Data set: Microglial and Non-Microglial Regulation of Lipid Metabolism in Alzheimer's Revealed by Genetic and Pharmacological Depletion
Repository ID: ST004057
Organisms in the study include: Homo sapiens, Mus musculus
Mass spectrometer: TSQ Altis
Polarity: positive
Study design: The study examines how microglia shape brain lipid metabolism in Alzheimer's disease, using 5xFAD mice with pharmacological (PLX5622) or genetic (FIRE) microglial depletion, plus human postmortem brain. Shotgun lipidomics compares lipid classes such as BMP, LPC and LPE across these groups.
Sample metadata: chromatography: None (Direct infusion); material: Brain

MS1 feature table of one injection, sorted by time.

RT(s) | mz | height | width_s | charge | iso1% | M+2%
315 | 698.6 | 7.2e5 | 8 | - | - | -
315 | 895.0 | 4.7e5 | 12 | - | - | -
315 | 928.7 | 7.3e5 | 263 | - | - | -
315 | 686.8 | 6.7e5 | 15 | - | - | -
315 | 705.6 | 4.5e5 | 10 | - | - | -
317 | 786.9 | 4.9e5 | 12 | - | - | -
318 | 830.1 | 5.5e5 | 10 | - | - | -
318 | 851.4 | 4.2e5 | 278 | - | - | -
319 | 641.9 | 5.7e5 | 10 | 1 | 62 | -
319 | 641.0 | 5.6e5 | 13 | - | - | -
319 | 747.6 | 5.6e5 | 10 | - | - | -
319 | 750.3 | 5.3e5 | 9 | - | - | -
319 | 723.2 | 5.2e5 | 7 | - | - | -
319 | 919.3 | 5.2e5 | 15 | - | - | -
319 | 652.0 | 4.2e5 | 10 | - | - | -
319 | 697.3 | 6.7e5 | 11 | - | - | -
319 | 905.8 | 5.5e5 | 6 | - | - | -
320 | 856.5 | 6.6e5 | 35 | 1 | 55 | -
320 | 614.1 | 5.1e5 | 8 | - | - | -
320 | 633.9 | 4.1e5 | 24 | - | - | -
321 | 778.1 | 4.7e5 | 7 | - | - | -
321 | 820.3 | 4.6e5 | 5 | - | - | -
322 | 933.4 | 6.3e5 | 5 | 1 | 66 | -
323 | 893.5 | 6.2e5 | 12 | - | - | -
323 | 604.8 | 5.2e5 | 6 | - | - | -
323 | 844.9 | 4.9e5 | 12 | - | - | -
323 | 710.4 | 4.9e5 | 34 | - | - | -
323 | 731.5 | 7.1e5 | 5 | - | - | -
323 | 679.1 | 6.8e5 | 11 | - | - | -
323 | 615.5 | 5.8e5 | 5 | - | - | -
323 | 876.5 | 5.3e5 | 3 | - | - | -
323 | 749.1 | 4.3e5 | 24 | - | - | -
324 | 827.4 | 8.2e5 | 4 | 1 | 69 | -
324 | 732.5 | 7.5e5 | 9 | - | - | -
325 | 758.6 | 6.8e5 | 18 | - | - | -
325 | 616.8 | 5.8e5 | 27 | - | - | -
325 | 746.9 | 4.5e5 | 9 | - | - | -
325 | 901.9 | 4.2e5 | 24 | - | - | -
326 | 750.5 | 8.2e5 | 4 | - | - | -
326 | 868.5 | 6.8e5 | 14 | - | - | -
